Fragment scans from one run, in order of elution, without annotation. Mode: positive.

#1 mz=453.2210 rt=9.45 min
<mz>138.065</mz><i>1000</i> <mz>237.111</mz><i>411</i> <mz>239.126</mz><i>381</i> <mz>353.198</mz><i>99</i> <mz>238.118</mz><i>72</i> <mz>139.069</mz><i>53</i> <mz>238.109</mz><i>44</i> <mz>240.129</mz><i>41</i> <mz>139.077</mz><i>35</i> <mz>265.205</mz><i>32</i> <mz>225.060</mz><i>30</i> <mz>123.041</mz><i>26</i> <mz>317.214</mz><i>23</i> <mz>411.151</mz><i>21</i>

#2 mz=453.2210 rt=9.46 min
<mz>138.065</mz><i>1000</i> <mz>239.128</mz><i>309</i> <mz>237.111</mz><i>271</i> <mz>237.103</mz><i>79</i> <mz>412.150</mz><i>78</i> <mz>353.194</mz><i>78</i> <mz>238.114</mz><i>55</i> <mz>139.066</mz><i>48</i> <mz>240.133</mz><i>42</i> <mz>323.173</mz><i>35</i> <mz>139.071</mz><i>30</i> <mz>240.124</mz><i>30</i> <mz>329.174</mz><i>30</i> <mz>219.106</mz><i>26</i> <mz>123.043</mz><i>26</i> <mz>326.278</mz><i>23</i> <mz>250.928</mz><i>22</i> <mz>254.138</mz><i>20</i>

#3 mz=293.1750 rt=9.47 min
<mz>135.131</mz><i>1000</i> <mz>236.140</mz><i>627</i> <mz>107.049</mz><i>594</i> <mz>109.098</mz><i>594</i> <mz>95.085</mz><i>581</i> <mz>133.108</mz><i>574</i> <mz>236.074</mz><i>554</i> <mz>134.944</mz><i>527</i> <mz>172.087</mz><i>473</i> <mz>189.179</mz><i>473</i> <mz>105.062</mz><i>392</i> <mz>139.004</mz><i>392</i> <mz>252.229</mz><i>392</i> <mz>266.089</mz><i>392</i> <mz>237.125</mz><i>378</i> <mz>186.137</mz><i>365</i> <mz>205.139</mz><i>365</i> <mz>235.061</mz><i>365</i> <mz>116.058</mz><i>351</i> <mz>201.043</mz><i>351</i> <mz>221.153</mz><i>351</i> <mz>149.099</mz><i>338</i>

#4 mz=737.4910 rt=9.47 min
<mz>479.237</mz><i>1000</i> <mz>553.280</mz><i>305</i> <mz>506.150</mz><i>232</i> <mz>379.677</mz><i>213</i> <mz>655.957</mz><i>213</i> <mz>715.708</mz><i>207</i> <mz>369.225</mz><i>189</i> <mz>697.405</mz><i>165</i> <mz>429.899</mz><i>159</i> <mz>614.946</mz><i>134</i> <mz>667.120</mz><i>134</i> <mz>357.149</mz><i>128</i> <mz>403.168</mz><i>122</i> <mz>645.346</mz><i>122</i> <mz>657.197</mz><i>122</i> <mz>691.466</mz><i>122</i> <mz>715.392</mz><i>122</i> <mz>429.123</mz><i>116</i> <mz>545.658</mz><i>116</i> <mz>640.636</mz><i>116</i> <mz>658.432</mz><i>116</i> <mz>183.924</mz><i>110</i>

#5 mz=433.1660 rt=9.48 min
<mz>240.233</mz><i>1000</i> <mz>393.214</mz><i>181</i> <mz>216.167</mz><i>126</i> <mz>330.274</mz><i>97</i> <mz>431.232</mz><i>94</i> <mz>186.131</mz><i>87</i> <mz>317.209</mz><i>87</i> <mz>185.027</mz><i>81</i> <mz>211.098</mz><i>81</i> <mz>370.141</mz><i>81</i> <mz>195.067</mz><i>78</i> <mz>267.140</mz><i>78</i> <mz>318.222</mz><i>78</i> <mz>351.148</mz><i>78</i> <mz>107.085</mz><i>71</i> <mz>342.236</mz><i>71</i> <mz>393.235</mz><i>71</i> <mz>393.375</mz><i>71</i> <mz>415.193</mz><i>71</i> <mz>313.100</mz><i>68</i> <mz>263.080</mz><i>65</i> <mz>265.186</mz><i>65</i>

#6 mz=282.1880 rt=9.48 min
<mz>282.189</mz><i>1000</i> <mz>134.100</mz><i>693</i> <mz>163.152</mz><i>462</i> <mz>109.100</mz><i>432</i> <mz>109.112</mz><i>372</i> <mz>109.105</mz><i>351</i> <mz>212.054</mz><i>342</i> <mz>267.093</mz><i>308</i> <mz>267.169</mz><i>308</i> <mz>95.085</mz><i>290</i> <mz>212.106</mz><i>268</i> <mz>91.054</mz><i>268</i> <mz>134.104</mz><i>249</i> <mz>179.100</mz><i>248</i> <mz>212.142</mz><i>248</i> <mz>191.182</mz><i>241</i> <mz>166.031</mz><i>221</i> <mz>137.061</mz><i>214</i> <mz>123.120</mz><i>208</i> <mz>107.087</mz><i>201</i> <mz>81.075</mz><i>194</i> <mz>246.131</mz><i>188</i>

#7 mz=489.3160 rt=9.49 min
<mz>367.105</mz><i>1000</i> <mz>366.108</mz><i>439</i> <mz>399.730</mz><i>311</i> <mz>449.269</mz><i>219</i> <mz>449.364</mz><i>219</i> <mz>366.089</mz><i>167</i> <mz>109.065</mz><i>162</i> <mz>135.086</mz><i>145</i> <mz>203.090</mz><i>140</i> <mz>135.122</mz><i>136</i> <mz>340.357</mz><i>136</i> <mz>307.236</mz><i>132</i> <mz>471.286</mz><i>132</i> <mz>420.202</mz><i>127</i> <mz>280.112</mz><i>123</i> <mz>366.124</mz><i>123</i> <mz>408.123</mz><i>118</i> <mz>341.114</mz><i>114</i> <mz>207.132</mz><i>110</i> <mz>403.174</mz><i>110</i> <mz>363.059</mz><i>105</i> <mz>148.062</mz><i>101</i>

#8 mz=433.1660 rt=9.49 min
<mz>240.237</mz><i>1000</i> <mz>240.225</mz><i>428</i> <mz>392.266</mz><i>255</i> <mz>206.257</mz><i>244</i> <mz>397.308</mz><i>152</i> <mz>405.166</mz><i>118</i> <mz>416.332</mz><i>114</i> <mz>417.277</mz><i>111</i> <mz>239.144</mz><i>107</i> <mz>433.164</mz><i>105</i> <mz>415.424</mz><i>103</i> <mz>212.229</mz><i>99</i> <mz>187.003</mz><i>95</i> <mz>303.145</mz><i>92</i> <mz>160.963</mz><i>88</i> <mz>168.099</mz><i>88</i> <mz>387.268</mz><i>88</i> <mz>189.074</mz><i>84</i> <mz>415.264</mz><i>84</i> <mz>345.215</mz><i>80</i> <mz>264.136</mz><i>76</i> <mz>264.155</mz><i>76</i>

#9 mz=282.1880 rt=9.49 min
<mz>121.104</mz><i>1000</i> <mz>282.188</mz><i>791</i> <mz>186.103</mz><i>725</i> <mz>123.117</mz><i>664</i> <mz>134.107</mz><i>552</i> <mz>185.129</mz><i>511</i> <mz>109.097</mz><i>359</i> <mz>267.208</mz><i>351</i> <mz>213.887</mz><i>344</i> <mz>238.065</mz><i>328</i> <mz>95.085</mz><i>305</i> <mz>93.072</mz><i>275</i> <mz>113.039</mz><i>267</i> <mz>265.183</mz><i>259</i> <mz>264.169</mz><i>237</i> <mz>171.868</mz><i>229</i> <mz>133.104</mz><i>214</i> <mz>241.219</mz><i>214</i> <mz>135.100</mz><i>198</i> <mz>172.078</mz><i>198</i> <mz>226.105</mz><i>191</i> <mz>239.121</mz><i>191</i>

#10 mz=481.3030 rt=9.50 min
<mz>481.300</mz><i>1000</i> <mz>270.149</mz><i>642</i> <mz>191.106</mz><i>629</i> <mz>357.153</mz><i>617</i> <mz>225.084</mz><i>516</i> <mz>151.010</mz><i>478</i> <mz>253.141</mz><i>453</i> <mz>472.476</mz><i>415</i> <mz>418.195</mz><i>390</i> <mz>99.086</mz><i>378</i> <mz>372.236</mz><i>378</i> <mz>111.059</mz><i>365</i> <mz>399.181</mz><i>365</i> <mz>280.051</mz><i>340</i> <mz>401.232</mz><i>315</i> <mz>297.190</mz><i>302</i> <mz>441.418</mz><i>302</i> <mz>463.217</mz><i>302</i> <mz>137.061</mz><i>289</i> <mz>239.083</mz><i>289</i> <mz>366.214</mz><i>289</i> <mz>299.164</mz><i>277</i>

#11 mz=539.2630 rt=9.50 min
<mz>269.066</mz><i>1000</i> <mz>109.037</mz><i>911</i> <mz>373.168</mz><i>800</i> <mz>208.118</mz><i>711</i> <mz>437.393</mz><i>711</i> <mz>267.125</mz><i>622</i> <mz>138.066</mz><i>578</i> <mz>435.311</mz><i>555</i> <mz>481.316</mz><i>555</i> <mz>498.210</mz><i>533</i> <mz>182.053</mz><i>489</i> <mz>499.067</mz><i>489</i> <mz>301.158</mz><i>445</i> <mz>357.143</mz><i>445</i> <mz>385.768</mz><i>445</i> <mz>485.266</mz><i>445</i> <mz>522.462</mz><i>445</i> <mz>445.233</mz><i>422</i> <mz>498.365</mz><i>400</i> <mz>499.041</mz><i>400</i> <mz>521.161</mz><i>400</i>

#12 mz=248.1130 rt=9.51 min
<mz>129.075</mz><i>1000</i> <mz>209.128</mz><i>895</i> <mz>156.085</mz><i>860</i> <mz>233.117</mz><i>640</i> <mz>192.881</mz><i>614</i> <mz>217.094</mz><i>563</i> <mz>156.079</mz><i>559</i> <mz>218.100</mz><i>499</i> <mz>150.128</mz><i>461</i> <mz>206.079</mz><i>345</i> <mz>133.102</mz><i>333</i> <mz>219.104</mz><i>320</i> <mz>234.056</mz><i>320</i> <mz>124.085</mz><i>307</i> <mz>187.074</mz><i>269</i> <mz>81.068</mz><i>256</i> <mz>129.067</mz><i>256</i> <mz>167.010</mz><i>256</i> <mz>206.098</mz><i>256</i> <mz>229.188</mz><i>256</i> <mz>232.103</mz><i>256</i> <mz>234.142</mz><i>256</i>

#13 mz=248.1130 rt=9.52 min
<mz>124.089</mz><i>1000</i> <mz>156.082</mz><i>864</i> <mz>234.087</mz><i>700</i> <mz>219.113</mz><i>600</i> <mz>166.125</mz><i>500</i> <mz>121.069</mz><i>482</i> <mz>233.123</mz><i>482</i> <mz>125.096</mz><i>391</i> <mz>84.965</mz><i>318</i> <mz>203.140</mz><i>273</i> <mz>129.077</mz><i>264</i> <mz>84.959</mz><i>255</i> <mz>178.082</mz><i>255</i> <mz>121.079</mz><i>236</i> <mz>193.100</mz><i>218</i> <mz>119.049</mz><i>209</i> <mz>151.119</mz><i>209</i> <mz>154.069</mz><i>209</i> <mz>133.063</mz><i>200</i> <mz>193.086</mz><i>200</i> <mz>158.103</mz><i>191</i> <mz>109.103</mz><i>182</i>

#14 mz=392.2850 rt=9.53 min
<mz>351.124</mz><i>1000</i> <mz>251.139</mz><i>980</i> <mz>264.190</mz><i>918</i> <mz>333.207</mz><i>857</i> <mz>319.171</mz><i>796</i> <mz>250.181</mz><i>776</i> <mz>348.964</mz><i>714</i> <mz>292.129</mz><i>653</i> <mz>255.161</mz><i>592</i> <mz>185.128</mz><i>571</i> <mz>352.137</mz><i>571</i> <mz>199.141</mz><i>551</i> <mz>265.279</mz><i>551</i> <mz>153.122</mz><i>510</i> <mz>211.148</mz><i>490</i> <mz>286.213</mz><i>469</i> <mz>167.071</mz><i>429</i> <mz>256.065</mz><i>408</i> <mz>247.032</mz><i>388</i> <mz>266.172</mz><i>388</i> <mz>313.171</mz><i>388</i> <mz>370.954</mz><i>388</i>

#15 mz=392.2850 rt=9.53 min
<mz>351.163</mz><i>1000</i> <mz>353.173</mz><i>771</i> <mz>250.180</mz><i>754</i> <mz>97.067</mz><i>474</i> <mz>265.150</mz><i>439</i> <mz>375.276</mz><i>439</i> <mz>112.113</mz><i>421</i> <mz>252.885</mz><i>421</i> <mz>310.251</mz><i>421</i> <mz>201.161</mz><i>403</i> <mz>264.202</mz><i>403</i> <mz>352.239</mz><i>403</i> <mz>295.239</mz><i>386</i> <mz>319.120</mz><i>386</i> <mz>119.088</mz><i>368</i> <mz>190.022</mz><i>368</i> <mz>228.136</mz><i>368</i> <mz>281.265</mz><i>368</i> <mz>251.126</mz><i>351</i> <mz>217.128</mz><i>333</i> <mz>221.077</mz><i>333</i> <mz>305.149</mz><i>333</i>

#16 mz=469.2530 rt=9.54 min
<mz>247.154</mz><i>1000</i> <mz>155.088</mz><i>500</i> <mz>393.234</mz><i>280</i> <mz>469.259</mz><i>261</i> <mz>95.053</mz><i>211</i> <mz>221.136</mz><i>203</i> <mz>113.059</mz><i>190</i> <mz>389.252</mz><i>184</i> <mz>452.269</mz><i>179</i> <mz>169.105</mz><i>175</i> <mz>107.084</mz><i>148</i> <mz>241.152</mz><i>134</i> <mz>248.158</mz><i>120</i> <mz>145.108</mz><i>113</i> <mz>115.057</mz><i>103</i> <mz>147.119</mz><i>103</i> <mz>433.259</mz><i>89</i> <mz>135.126</mz><i>88</i> <mz>277.190</mz><i>84</i> <mz>109.108</mz><i>82</i> <mz>181.109</mz><i>79</i> <mz>193.087</mz><i>79</i>

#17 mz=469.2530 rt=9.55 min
<mz>247.151</mz><i>1000</i> <mz>393.227</mz><i>467</i> <mz>451.262</mz><i>375</i> <mz>390.247</mz><i>305</i> <mz>113.059</mz><i>274</i> <mz>155.085</mz><i>231</i> <mz>389.250</mz><i>211</i> <mz>81.075</mz><i>186</i> <mz>169.111</mz><i>183</i> <mz>277.213</mz><i>172</i> <mz>248.152</mz><i>152</i> <mz>155.078</mz><i>151</i> <mz>138.040</mz><i>150</i> <mz>143.079</mz><i>150</i> <mz>119.084</mz><i>148</i> <mz>195.116</mz><i>144</i> <mz>277.197</mz><i>122</i> <mz>275.182</mz><i>121</i> <mz>332.211</mz><i>121</i> <mz>207.119</mz><i>119</i> <mz>278.197</mz><i>112</i> <mz>85.063</mz><i>112</i>

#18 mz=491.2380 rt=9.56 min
<mz>369.108</mz><i>1000</i> <mz>173.063</mz><i>618</i> <mz>450.287</mz><i>618</i> <mz>432.273</mz><i>382</i> <mz>69.073</mz><i>337</i> <mz>215.945</mz><i>315</i> <mz>165.034</mz><i>292</i> <mz>275.164</mz><i>281</i> <mz>351.124</mz><i>281</i> <mz>466.212</mz><i>281</i> <mz>473.309</mz><i>281</i> <mz>402.480</mz><i>270</i> <mz>456.422</mz><i>270</i> <mz>336.060</mz><i>259</i> <mz>311.065</mz><i>247</i> <mz>491.238</mz><i>247</i> <mz>353.280</mz><i>236</i> <mz>287.197</mz><i>225</i> <mz>317.216</mz><i>225</i> <mz>388.189</mz><i>225</i> <mz>391.185</mz><i>225</i> <mz>393.253</mz><i>225</i>

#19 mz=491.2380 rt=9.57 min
<mz>450.192</mz><i>1000</i> <mz>450.284</mz><i>682</i> <mz>445.252</mz><i>462</i> <mz>354.217</mz><i>451</i> <mz>294.696</mz><i>396</i> <mz>445.186</mz><i>363</i> <mz>474.285</mz><i>352</i> <mz>410.133</mz><i>319</i> <mz>136.095</mz><i>308</i> <mz>197.120</mz><i>308</i> <mz>415.292</mz><i>297</i> <mz>425.203</mz><i>297</i> <mz>201.125</mz><i>275</i> <mz>473.283</mz><i>275</i> <mz>241.166</mz><i>264</i> <mz>402.994</mz><i>264</i> <mz>473.241</mz><i>264</i> <mz>191.157</mz><i>253</i> <mz>242.158</mz><i>253</i> <mz>446.126</mz><i>253</i> <mz>369.106</mz><i>242</i> <mz>258.087</mz><i>231</i>

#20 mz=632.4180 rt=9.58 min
<mz>592.386</mz><i>1000</i> <mz>615.997</mz><i>963</i> <mz>469.212</mz><i>926</i> <mz>356.914</mz><i>815</i> <mz>301.088</mz><i>741</i> <mz>335.138</mz><i>648</i> <mz>494.278</mz><i>611</i> <mz>537.718</mz><i>593</i> <mz>545.334</mz><i>537</i> <mz>342.824</mz><i>518</i> <mz>545.016</mz><i>518</i> <mz>299.262</mz><i>500</i> <mz>460.340</mz><i>500</i> <mz>588.399</mz><i>500</i> <mz>395.066</mz><i>389</i> <mz>572.290</mz><i>389</i> <mz>217.087</mz><i>370</i> <mz>315.175</mz><i>370</i> <mz>591.232</mz><i>370</i> <mz>296.892</mz><i>352</i> <mz>301.073</mz><i>333</i> <mz>380.154</mz><i>333</i>

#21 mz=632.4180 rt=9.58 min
<mz>632.427</mz><i>1000</i> <mz>207.102</mz><i>97</i> <mz>335.119</mz><i>90</i> <mz>412.911</mz><i>90</i> <mz>409.314</mz><i>85</i> <mz>128.074</mz><i>81</i> <mz>319.231</mz><i>59</i> <mz>489.244</mz><i>57</i> <mz>358.107</mz><i>55</i> <mz>285.194</mz><i>53</i> <mz>527.206</mz><i>51</i> <mz>538.759</mz><i>50</i> <mz>534.297</mz><i>46</i> <mz>154.094</mz><i>44</i> <mz>323.086</mz><i>44</i> <mz>337.171</mz><i>44</i> <mz>421.265</mz><i>44</i> <mz>594.232</mz><i>44</i> <mz>288.181</mz><i>42</i> <mz>355.174</mz><i>40</i> <mz>404.251</mz><i>39</i> <mz>250.189</mz><i>37</i>

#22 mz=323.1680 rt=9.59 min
<mz>249.126</mz><i>1000</i> <mz>179.110</mz><i>474</i> <mz>99.081</mz><i>462</i> <mz>189.164</mz><i>423</i> <mz>249.184</mz><i>423</i> <mz>192.100</mz><i>397</i> <mz>281.178</mz><i>397</i> <mz>291.143</mz><i>359</i> <mz>217.103</mz><i>346</i> <mz>120.097</mz><i>333</i> <mz>215.095</mz><i>333</i> <mz>251.099</mz><i>308</i> <mz>186.138</mz><i>295</i> <mz>290.116</mz><i>295</i> <mz>177.090</mz><i>282</i> <mz>207.100</mz><i>282</i> <mz>124.984</mz><i>269</i> <mz>155.087</mz><i>269</i> <mz>165.088</mz><i>269</i> <mz>171.120</mz><i>269</i> <mz>151.092</mz><i>256</i> <mz>161.129</mz><i>256</i>

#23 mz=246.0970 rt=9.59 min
<mz>231.102</mz><i>1000</i> <mz>124.087</mz><i>910</i> <mz>148.089</mz><i>247</i> <mz>231.116</mz><i>237</i> <mz>203.078</mz><i>115</i> <mz>232.108</mz><i>113</i> <mz>215.089</mz><i>89</i> <mz>244.112</mz><i>89</i> <mz>102.042</mz><i>72</i> <mz>232.122</mz><i>58</i> <mz>110.097</mz><i>56</i> <mz>107.058</mz><i>54</i> <mz>230.090</mz><i>50</i> <mz>230.101</mz><i>50</i> <mz>144.075</mz><i>47</i> <mz>176.144</mz><i>47</i> <mz>204.099</mz><i>47</i> <mz>232.136</mz><i>47</i> <mz>100.013</mz><i>45</i> <mz>145.103</mz><i>45</i> <mz>175.091</mz><i>45</i> <mz>162.143</mz><i>41</i>

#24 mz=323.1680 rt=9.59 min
<mz>107.086</mz><i>1000</i> <mz>194.102</mz><i>642</i> <mz>133.103</mz><i>507</i> <mz>205.089</mz><i>492</i> <mz>275.173</mz><i>492</i> <mz>146.962</mz><i>418</i> <mz>295.217</mz><i>418</i> <mz>251.106</mz><i>403</i> <mz>235.094</mz><i>388</i> <mz>178.085</mz><i>373</i> <mz>263.107</mz><i>373</i> <mz>135.006</mz><i>358</i> <mz>185.091</mz><i>358</i> <mz>251.197</mz><i>358</i> <mz>137.140</mz><i>348</i> <mz>67.056</mz><i>343</i> <mz>139.045</mz><i>343</i> <mz>123.118</mz><i>328</i> <mz>137.134</mz><i>328</i> <mz>184.036</mz><i>328</i> <mz>81.064</mz><i>313</i> <mz>230.112</mz><i>313</i>

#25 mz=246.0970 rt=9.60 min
<mz>231.107</mz><i>1000</i> <mz>124.087</mz><i>754</i> <mz>230.103</mz><i>348</i> <mz>232.110</mz><i>163</i> <mz>217.103</mz><i>132</i> <mz>107.055</mz><i>105</i> <mz>232.123</mz><i>94</i> <mz>120.091</mz><i>78</i> <mz>171.118</mz><i>78</i> <mz>218.103</mz><i>76</i> <mz>244.115</mz><i>76</i> <mz>219.117</mz><i>74</i> <mz>204.098</mz><i>65</i> <mz>109.102</mz><i>56</i> <mz>203.084</mz><i>56</i> <mz>66.039</mz><i>54</i> <mz>121.100</mz><i>54</i> <mz>146.003</mz><i>51</i> <mz>170.017</mz><i>51</i> <mz>177.059</mz><i>49</i> <mz>216.080</mz><i>49</i> <mz>217.087</mz><i>49</i>

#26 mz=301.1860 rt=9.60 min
<mz>283.207</mz><i>1000</i> <mz>265.196</mz><i>482</i> <mz>131.083</mz><i>418</i> <mz>109.103</mz><i>345</i> <mz>213.126</mz><i>336</i> <mz>255.215</mz><i>315</i> <mz>241.163</mz><i>296</i> <mz>137.098</mz><i>277</i> <mz>91.054</mz><i>267</i> <mz>149.097</mz><i>259</i> <mz>227.143</mz><i>259</i> <mz>185.133</mz><i>240</i> <mz>121.098</mz><i>224</i> <mz>145.063</mz><i>221</i> <mz>283.223</mz><i>186</i> <mz>199.161</mz><i>181</i> <mz>209.132</mz><i>179</i> <mz>123.118</mz><i>173</i> <mz>223.142</mz><i>167</i> <mz>123.110</mz><i>166</i> <mz>183.112</mz><i>165</i> <mz>147.094</mz><i>163</i>

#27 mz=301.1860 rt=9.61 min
<mz>283.208</mz><i>1000</i> <mz>213.129</mz><i>823</i> <mz>123.118</mz><i>697</i> <mz>131.085</mz><i>636</i> <mz>109.104</mz><i>606</i> <mz>195.119</mz><i>487</i> <mz>265.194</mz><i>421</i> <mz>284.214</mz><i>341</i> <mz>157.104</mz><i>334</i> <mz>137.096</mz><i>304</i> <mz>225.164</mz><i>302</i> <mz>199.114</mz><i>300</i> <mz>155.087</mz><i>281</i> <mz>171.119</mz><i>277</i> <mz>131.091</mz><i>264</i> <mz>213.166</mz><i>258</i> <mz>227.142</mz><i>236</i> <mz>121.105</mz><i>223</i> <mz>91.059</mz><i>209</i> <mz>105.070</mz><i>208</i> <mz>209.135</mz><i>199</i> <mz>107.087</mz><i>194</i>

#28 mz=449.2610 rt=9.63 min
<mz>337.176</mz><i>1000</i> <mz>155.026</mz><i>702</i> <mz>139.122</mz><i>681</i> <mz>305.223</mz><i>660</i> <mz>366.833</mz><i>660</i> <mz>199.107</mz><i>596</i> <mz>395.146</mz><i>575</i> <mz>431.110</mz><i>575</i> <mz>187.161</mz><i>553</i> <mz>218.084</mz><i>553</i> <mz>323.211</mz><i>532</i> <mz>409.158</mz><i>532</i> <mz>282.320</mz><i>511</i> <mz>296.803</mz><i>511</i> <mz>389.220</mz><i>511</i> <mz>412.298</mz><i>511</i> <mz>431.272</mz><i>511</i> <mz>185.081</mz><i>489</i> <mz>213.157</mz><i>489</i> <mz>230.892</mz><i>489</i> <mz>432.265</mz><i>489</i> <mz>97.064</mz><i>468</i>

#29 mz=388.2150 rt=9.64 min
<mz>217.006</mz><i>1000</i> <mz>347.201</mz><i>816</i> <mz>338.679</mz><i>800</i> <mz>305.888</mz><i>767</i> <mz>235.012</mz><i>754</i> <mz>233.082</mz><i>587</i> <mz>236.014</mz><i>587</i> <mz>226.161</mz><i>571</i> <mz>216.998</mz><i>527</i> <mz>274.175</mz><i>522</i> <mz>240.839</mz><i>506</i> <mz>315.099</mz><i>506</i> <mz>314.203</mz><i>490</i> <mz>358.096</mz><i>490</i> <mz>201.123</mz><i>473</i> <mz>136.075</mz><i>408</i> <mz>149.026</mz><i>408</i> <mz>252.171</mz><i>408</i> <mz>160.988</mz><i>359</i> <mz>261.040</mz><i>359</i> <mz>229.039</mz><i>343</i> <mz>352.212</mz><i>343</i>

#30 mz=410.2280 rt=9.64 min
<mz>269.197</mz><i>1000</i> <mz>251.173</mz><i>744</i> <mz>269.150</mz><i>674</i> <mz>255.143</mz><i>570</i> <mz>189.131</mz><i>523</i> <mz>194.110</mz><i>519</i> <mz>369.198</mz><i>512</i> <mz>117.069</mz><i>488</i> <mz>241.156</mz><i>488</i> <mz>117.077</mz><i>423</i> <mz>139.998</mz><i>419</i> <mz>347.193</mz><i>360</i> <mz>365.251</mz><i>360</i> <mz>259.175</mz><i>349</i> <mz>365.084</mz><i>349</i> <mz>149.034</mz><i>326</i> <mz>198.145</mz><i>326</i> <mz>209.136</mz><i>326</i> <mz>251.146</mz><i>326</i> <mz>287.159</mz><i>314</i> <mz>194.118</mz><i>291</i> <mz>337.218</mz><i>291</i>

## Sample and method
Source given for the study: cover crops
Preparation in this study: Root exudates analyzed by UPLC coupled to Xevo G2-XS Q-TOF mass spectrometer in fast DDA mode.
This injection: material: root exudate
Dataset: CoverCrop RootExudates LCMS/MS DDA
Keywords: cover crops
